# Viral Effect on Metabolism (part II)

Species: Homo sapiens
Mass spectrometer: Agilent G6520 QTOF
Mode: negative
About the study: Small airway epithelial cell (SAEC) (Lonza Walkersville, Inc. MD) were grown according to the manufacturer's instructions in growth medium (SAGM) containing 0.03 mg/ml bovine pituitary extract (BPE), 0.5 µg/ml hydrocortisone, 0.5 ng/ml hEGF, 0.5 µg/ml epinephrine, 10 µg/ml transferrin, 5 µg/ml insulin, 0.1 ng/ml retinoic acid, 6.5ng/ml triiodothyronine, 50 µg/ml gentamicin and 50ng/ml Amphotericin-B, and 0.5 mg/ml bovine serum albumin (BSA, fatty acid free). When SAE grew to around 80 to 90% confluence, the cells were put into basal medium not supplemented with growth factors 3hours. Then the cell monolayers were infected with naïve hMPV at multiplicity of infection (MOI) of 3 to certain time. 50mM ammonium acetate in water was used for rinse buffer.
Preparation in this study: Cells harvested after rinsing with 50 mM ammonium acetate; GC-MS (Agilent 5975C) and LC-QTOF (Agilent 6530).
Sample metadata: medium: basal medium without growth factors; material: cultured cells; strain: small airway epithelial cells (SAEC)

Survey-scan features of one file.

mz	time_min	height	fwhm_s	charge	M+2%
236.180	2.59	1.2e3	11	-	-
730.547	2.61	1.6e3	8	-	-
315.254	2.61	1.2e3	53	-	-
844.946	2.63	3.2e3	20	-	-
1030.607	2.63	2.2e3	14	1	38
1041.630	2.63	2.1e3	16	-	-
439.081	2.63	1.7e3	38	-	-
319.226	2.63	1.3e3	7	-	-
756.566	2.63	1.2e3	17	-	-
1058.638	2.64	4.0e3	15	1	21
743.168	2.64	3.3e3	60	-	-
415.040	2.64	1.6e3	62	-	-
116.963	2.64	1.3e3	24	-	-
744.953	2.66	3.2e3	10	1	-
1070.672	2.66	2.9e3	11	1	23
723.182	2.66	1.5e3	60	-	-
353.048	2.68	3.3e3	6	-	-
1094.674	2.68	2.8e3	10	1	43
543.153	2.68	2.3e3	65	-	-
381.078	2.68	1.8e3	8	-	-
757.156	2.68	1.4e3	58	-	-
1069.304	2.68	1.3e3	62	-	-
165.024	2.68	1.2e3	13	-	-
694.956	2.69	3.4e3	8	-	-
194.988	2.69	1.2e3	20	-	-
385.073	2.73	3.9e3	64	-	-
644.958	2.73	3.0e3	21	1	-
394.975	2.73	2.4e3	44	-	-
722.183	2.73	1.9e3	61	-	-
780.028	2.73	1.2e3	52	-	-
819.524	2.74	2.7e3	10	1	-
216.037	2.74	1.3e3	19	-	-
580.963	2.74	1.3e3	29	-	-
848.409	2.74	1.3e3	12	-	-
352.854	2.74	1.1e3	12	-	-
749.171	2.74	1.1e3	36	-	-
827.575	2.76	2.8e3	10	1	-
287.100	2.76	1.2e3	34	-	-
506.289	2.78	4.1e3	9	1	-
1141.665	2.78	2.4e3	9	1	44
787.543	2.78	1.4e3	9	1	-
659.511	2.78	1.1e3	9	-	-
594.962	2.79	3.6e3	14	-	-
444.972	2.79	2.4e3	35	-	-
1139.649	2.79	2.1e3	10	1	-
1137.634	2.79	1.5e3	9	1	-
165.022	2.79	1.4e3	30	-	-
785.520	2.79	1.2e3	9	-	-
530.966	2.81	1.4e3	32	-	-
490.284	2.81	1.4e3	12	-	-
804.584	2.81	1.2e3	28	-	-
757.506	2.81	1.1e3	8	-	-
544.964	2.83	3.1e3	21	-	-
759.516	2.83	3.1e3	8	1	-
1111.627	2.83	1.5e3	11	1	-
744.171	2.83	1.3e3	58	-	-
741.474	2.84	3.4e3	9	-	-
541.340	2.84	2.3e3	9	-	-
1085.611	2.84	1.7e3	7	1	-
761.547	2.84	1.3e3	11	-	-
480.968	2.86	2.1e3	24	-	-
751.379	2.86	1.2e3	7	-	-
534.353	2.86	1.2e3	11	-	-
494.967	2.88	2.7e3	29	-	-
707.350	2.88	1.9e3	8	-	-
1061.602	2.88	1.8e3	16	1	37
585.366	2.88	1.4e3	10	-	-
283.029	2.88	1.4e3	25	-	-
530.320	2.89	2.5e3	11	1	-
693.467	2.89	2.2e3	14	1	-
243.064	2.89	1.5e3	29	-	-
131.033	2.89	1.3e3	52	-	-
1117.660	2.91	3.2e3	17	1	23
806.430	2.91	2.6e3	13	-	-
430.973	2.91	2.6e3	29	-	-
601.361	2.91	1.9e3	9	1	-
424.226	2.91	1.6e3	7	-	-
815.399	2.91	1.2e3	7	1	-
777.553	2.93	3.7e3	17	-	-
557.334	2.93	3.3e3	9	1	-
691.454	2.93	2.8e3	12	1	-
767.373	2.93	2.5e3	9	1	-
298.943	2.93	1.6e3	8	-	-
380.975	2.96	3.2e3	31	-	-
804.416	2.96	2.4e3	11	1	-
504.305	2.96	2.0e3	10	-	-
811.414	2.96	1.3e3	7	-	-
330.979	2.98	3.4e3	50	-	-
778.559	2.98	1.4e3	5	-	-
844.407	2.98	1.4e3	15	-	-
500.277	2.99	2.8e3	11	1	-
225.080	2.99	2.6e3	45	-	-
368.977	2.99	2.1e3	9	-	-
529.303	2.99	1.7e3	9	-	-
424.113	2.99	1.2e3	39	-	-
181.064	2.99	1.1e3	23	-	-
485.277	3.01	3.1e3	10	1	-
822.419	3.01	2.7e3	16	1	-
286.102	3.01	2.4e3	70	-	-
344.980	3.01	2.1e3	44	-	-
842.389	3.01	1.3e3	12	1	-
131.034	3.01	1.3e3	8	-	-
458.264	3.01	1.1e3	11	-	-
739.343	3.03	1.9e3	9	1	-
125.013	3.03	1.2e3	23	-	-
823.418	3.03	1.2e3	10	-	-
219.175	3.03	1.2e3	7	-	-
476.278	3.04	3.2e3	13	1	-
641.247	3.04	3.1e3	7	1	-
315.128	3.04	1.1e3	7	-	-
499.133	3.04	1.0e3	10	-	-
452.276	3.06	3.5e3	15	-	-
483.132	3.06	1.5e3	64	-	-
421.404	3.06	1.4e3	11	-	-
257.047	3.06	1.1e3	31	-	-
821.407	3.08	3.5e3	14	-	-
395.388	3.08	1.9e3	8	1	-
349.205	3.08	1.5e3	9	-	-
794.393	3.08	1.4e3	13	-	-
279.161	3.08	1.4e3	8	-	-
368.898	3.08	1.3e3	5	-	-
421.048	3.08	1.1e3	69	-	-
818.578	3.09	1.4e3	42	-	-
461.047	3.09	1.3e3	46	-	-
244.984	3.09	1.1e3	30	-	-
176.983	3.11	1.6e3	48	-	-
792.378	3.13	2.2e3	15	1	-
365.099	3.13	1.7e3	55	-	-
365.264	3.13	1.3e3	6	-	-
765.150	3.13	1.1e3	22	-	-
247.048	3.16	3.9e3	60	-	-
233.046	3.16	3.0e3	63	-	-
194.056	3.16	1.2e3	35	-	-
239.077	3.18	3.5e3	89	-	-
243.063	3.18	1.2e3	13	-	-
645.316	3.19	3.5e3	11	1	20
400.199	3.19	2.0e3	8	-	-
391.356	3.19	1.3e3	8	-	-
667.299	3.21	2.5e3	12	1	-
368.361	3.21	2.1e3	9	-	-
174.059	3.21	1.2e3	60	-	-
383.064	3.21	1.1e3	26	-	-
539.139	3.23	2.1e3	59	-	-
381.081	3.23	2.1e3	39	-	-
253.020	3.23	1.6e3	73	-	-
305.202	3.23	1.1e3	8	-	-
503.160	3.24	3.2e3	115	-	-
269.247	3.24	1.4e3	45	-	-
439.080	3.24	1.2e3	10	-	-
180.991	3.26	3.7e3	51	-	-
209.069	3.26	3.5e3	56	-	-
528.160	3.26	2.3e3	24	-	-
244.987	3.26	1.6e3	15	-	-
363.324	3.26	1.6e3	14	-	-
235.180	3.26	1.5e3	6	-	-
438.256	3.26	1.1e3	6	-	-
653.284	3.28	2.7e3	12	1	-
316.116	3.28	1.8e3	57	-	-
242.077	3.28	1.4e3	52	-	-
339.326	3.29	3.2e3	11	1	-
61.989	3.29	1.4e3	25	-	-
201.036	3.29	1.3e3	34	-	-
291.104	3.29	1.1e3	8	-	-
461.045	3.29	1.1e3	13	-	-
446.223	3.29	1.1e3	9	-	-
476.162	3.31	1.7e3	19	-	-
405.107	3.33	2.4e3	35	1	-
413.127	3.33	2.1e3	40	1	-
398.119	3.33	2.0e3	26	-	-
494.969	3.33	1.4e3	17	-	-
220.064	3.33	1.3e3	32	-	-
135.971	3.33	1.2e3	47	-	-
617.284	3.34	3.3e3	12	-	-
400.113	3.34	1.8e3	14	-	-
361.007	3.34	1.0e3	28	-	-
130.992	3.36	3.7e3	50	-	-
194.989	3.36	1.6e3	23	-	-
262.075	3.36	1.1e3	29	-	-
494.183	3.38	3.8e3	27	-	-
639.266	3.38	1.4e3	9	-	-
223.100	3.38	1.3e3	11	-	-
287.103	3.38	1.2e3	16	-	-
311.294	3.39	3.5e3	13	1	-
410.221	3.39	1.6e3	14	-	-
135.970	3.39	1.5e3	5	-	-
335.294	3.39	1.5e3	11	-	-
370.278	3.39	1.3e3	8	-	-
516.168	3.39	1.1e3	10	-	-
194.986	3.41	1.5e3	15	-	-
275.105	3.41	1.4e3	70	-	-
698.378	3.41	1.1e3	10	-	-
909.546	3.43	3.2e3	14	1	-
333.279	3.43	2.1e3	13	-	-
365.102	3.43	1.4e3	14	-	-
212.086	3.44	2.6e3	17	-	-
911.561	3.46	3.3e3	15	1	-
356.174	3.46	2.4e3	45	1	-
170.079	3.46	1.8e3	24	-	-
901.588	3.46	1.5e3	13	1	-
907.534	3.46	1.3e3	16	1	-
474.210	3.46	1.1e3	14	-	-
899.588	3.48	2.0e3	10	-	-
347.010	3.48	1.4e3	22	-	-
836.298	3.48	1.3e3	17	-	-
125.011	3.48	1.3e3	17	-	-
325.276	3.49	2.4e3	11	-	-
429.301	3.49	2.2e3	12	-	-
358.243	3.49	1.2e3	6	-	-
299.258	3.51	3.0e3	14	1	-
495.333	3.51	1.3e3	13	-	-
444.975	3.51	1.1e3	12	-	-
516.159	3.51	1.1e3	21	-	-
365.106	3.51	1.1e3	17	-	-
354.247	3.53	2.6e3	10	-	-
869.553	3.53	2.1e3	14	1	-
881.516	3.53	1.7e3	20	-	-
117.173	3.53	1.1e3	4	-	-
322.215	3.53	1.0e3	10	-	-
625.380	3.53	1.0e3	16	-	-
225.081	3.54	2.5e3	61	-	-
866.573	3.54	2.1e3	17	-	-
171.102	3.54	1.2e3	15	-	-
474.205	3.54	1.1e3	7	-	-
882.998	3.56	3.1e3	4	-	-
339.199	3.56	2.3e3	8	-	-
261.060	3.56	2.1e3	10	-	-
365.265	3.56	2.1e3	36	-	-
691.976	3.56	2.0e3	5	-	-
941.002	3.56	1.8e3	9	-	-
293.176	3.56	1.7e3	12	-	-
347.010	3.56	1.5e3	49	-	-
1010.024	3.56	1.5e3	5	-	-
477.320	3.56	1.4e3	13	-	-
866.004	3.56	1.3e3	20	-	-
807.991	3.56	1.2e3	35	-	-
327.248	3.56	1.1e3	6	-	-
379.247	3.58	2.9e3	17	-	-
509.347	3.58	2.4e3	12	1	-
308.190	3.58	1.1e3	12	-	-
181.065	3.59	1.7e3	17	-	-
298.144	3.59	1.6e3	6	-	-
303.232	3.61	1.8e3	11	-	-
508.297	3.61	1.3e3	15	-	-
843.537	3.63	2.5e3	17	1	-
303.231	3.63	2.1e3	12	-	-
613.227	3.63	1.2e3	8	-	-
125.014	3.63	1.2e3	12	-	-
461.304	3.64	1.3e3	6	-	-
518.129	3.64	1.2e3	12	-	-
1000.608	3.64	1.1e3	17	-	-
403.305	3.66	1.2e3	17	-	-
728.387	3.66	1.2e3	14	-	-
166.051	3.69	3.4e3	8	-	-
855.499	3.69	2.5e3	17	1	-
972.578	3.69	1.2e3	15	-	-
443.284	3.69	1.1e3	11	-	-
267.232	3.71	2.1e3	18	-	-
107.035	3.71	1.8e3	26	-	-
817.520	3.71	1.6e3	17	-	-
314.218	3.71	1.1e3	7	-	-
337.240	3.73	2.5e3	13	-	-
85.030	3.73	2.2e3	93	-	-
449.290	3.73	1.5e3	16	-	-
518.134	3.73	1.3e3	4	-	-
318.118	3.73	1.1e3	11	-	-
298.244	3.74	2.3e3	7	-	-
829.486	3.74	2.1e3	15	1	-
435.294	3.74	2.0e3	11	-	-
90.028	3.74	1.1e3	38	-	-
344.148	3.76	2.1e3	14	-	-
803.470	3.76	1.7e3	16	-	-
597.340	3.76	1.5e3	9	-	-
537.317	3.76	1.4e3	21	-	-
481.316	3.78	3.3e3	15	1	-
351.222	3.78	2.4e3	14	-	-
181.064	3.78	2.1e3	18	-	-
903.560	3.78	1.3e3	24	1	62
564.330	3.78	1.2e3	8	-	-
765.488	3.78	1.1e3	12	-	-
974.592	3.78	1.1e3	15	1	-
531.166	3.78	1.1e3	30	-	-
71.014	3.79	4.0e3	35	-	-
210.074	3.79	3.4e3	33	-	-
467.303	3.79	1.7e3	15	-	-
791.504	3.79	1.4e3	14	1	-
125.016	3.79	1.3e3	22	-	-
95.014	3.79	1.2e3	75	-	-
726.372	3.79	1.2e3	14	-	-
342.326	3.79	1.1e3	12	-	-
482.175	3.79	1.1e3	24	-	-
272.106	3.81	1.5e3	9	-	-
709.220	3.81	1.1e3	20	-	-
781.484	3.83	3.2e3	13	1	-
700.357	3.83	3.0e3	16	1	-
538.306	3.83	2.7e3	14	1	-
413.127	3.83	1.9e3	30	-	-
251.203	3.83	1.6e3	13	-	-
547.169	3.83	1.2e3	17	-	-
313.237	3.83	1.1e3	20	-	-
398.119	3.84	2.9e3	24	-	-
311.158	3.84	2.7e3	41	-	-
121.029	3.84	2.0e3	9	-	-
149.045	3.84	1.9e3	34	-	-
251.200	3.84	1.6e3	13	-	-
877.552	3.84	1.3e3	14	-	-
851.530	3.84	1.2e3	9	-	-
879.549	3.84	1.1e3	15	1	-
780.473	3.86	3.8e3	14	-	-
379.253	3.86	1.4e3	8	-	-
611.263	3.86	1.3e3	21	-	-
180.995	3.86	1.0e3	6	-	-
533.287	3.88	3.4e3	18	1	-
205.053	3.88	1.9e3	101	-	-
356.223	3.88	1.8e3	14	-	-
237.090	3.88	1.1e3	24	-	-
298.140	3.89	4.0e3	26	-	-
283.030	3.89	2.8e3	28	-	-
131.034	3.89	2.5e3	30	-	-
239.125	3.89	1.7e3	16	-	-
242.079	3.89	1.1e3	30	-	-
836.295	3.89	1.1e3	19	-	-
851.405	3.91	2.1e3	18	1	-
497.149	3.91	1.5e3	35	-	-
531.270	3.91	1.4e3	15	-	-
184.058	3.91	1.3e3	26	-	-
851.522	3.91	1.2e3	14	1	-
528.160	3.93	3.1e3	24	-	-
249.036	3.93	2.2e3	10	-	-
700.525	3.93	1.7e3	39	1	-
184.061	3.93	1.1e3	11	-	-
508.279	3.94	1.6e3	23	-	-
447.133	3.94	1.4e3	19	-	-
194.056	3.96	1.6e3	45	-	-
605.997	3.98	1.3e3	153	-	-
214.050	3.98	1.3e3	49	-	-
273.105	3.99	1.3e3	30	-	-
316.111	3.99	1.1e3	33	-	-
249.031	4.01	2.3e3	6	-	-
344.143	4.01	2.2e3	13	-	-
250.022	4.01	1.2e3	7	-	-
270.216	4.01	1.1e3	14	-	-
230.989	4.03	1.3e3	23	-	-
314.104	4.04	3.1e3	48	-	-
405.106	4.04	2.9e3	9	-	-
483.268	4.04	2.2e3	11	-	-
253.023	4.04	1.8e3	19	-	-
344.138	4.06	2.1e3	14	-	-
311.217	4.06	1.1e3	9	-	-
352.855	4.06	1.1e3	17	-	-
225.185	4.08	2.5e3	17	-	-
315.253	4.08	2.0e3	43	-	-
132.997	4.08	1.3e3	60	-	-
423.104	4.08	1.1e3	15	-	-
171.007	4.08	1.1e3	28	-	-
211.066	4.09	2.8e3	60	-	-
620.238	4.09	1.9e3	46	-	-
295.126	4.09	1.7e3	40	-	-
279.228	4.09	1.2e3	11	-	-
213.185	4.11	3.1e3	22	-	-
285.046	4.11	2.5e3	113	-	-
619.231	4.11	1.9e3	40	-	-
291.102	4.11	1.6e3	40	-	-
298.145	4.11	1.1e3	15	-	-
461.199	4.13	1.8e3	19	-	-
220.065	4.13	1.7e3	41	-	-
365.103	4.13	1.6e3	29	-	-
355.153	4.13	1.3e3	31	-	-
394.191	4.13	1.3e3	23	-	-
410.188	4.13	1.2e3	37	-	-
780.028	4.13	1.2e3	82	-	-
518.131	4.14	2.3e3	35	-	-
274.054	4.14	1.4e3	29	-	-
482.175	4.16	1.5e3	22	-	-
845.274	4.16	1.3e3	30	-	-
180.992	4.16	1.2e3	22	-	-
431.314	4.16	1.2e3	18	-	-
234.042	4.18	4.0e3	39	-	-
516.148	4.18	2.0e3	41	-	-
258.156	4.18	1.6e3	15	-	-
273.103	4.18	1.4e3	13	-	-
253.020	4.19	1.9e3	26	-	-
388.124	4.19	1.1e3	18	-	-
635.202	4.21	1.5e3	33	1	-
250.020	4.21	1.4e3	10	-	-
420.135	4.21	1.2e3	25	-	-
1037.072	4.21	1.1e3	43	-	-
310.134	4.23	3.6e3	9	-	-
502.151	4.23	3.2e3	45	-	-
279.192	4.23	1.7e3	12	-	-
262.074	4.23	1.4e3	48	-	-
152.039	4.23	1.3e3	12	-	-
499.147	4.23	1.1e3	39	-	-
257.148	4.23	1.0e3	15	-	-
293.179	4.24	1.8e3	19	-	-
457.174	4.24	1.7e3	20	-	-
351.095	4.24	1.3e3	29	-	-
824.295	4.24	1.2e3	34	-	-
201.036	4.24	1.1e3	12	-	-
405.107	4.26	3.7e3	26	-	-
202.054	4.26	2.1e3	30	-	-
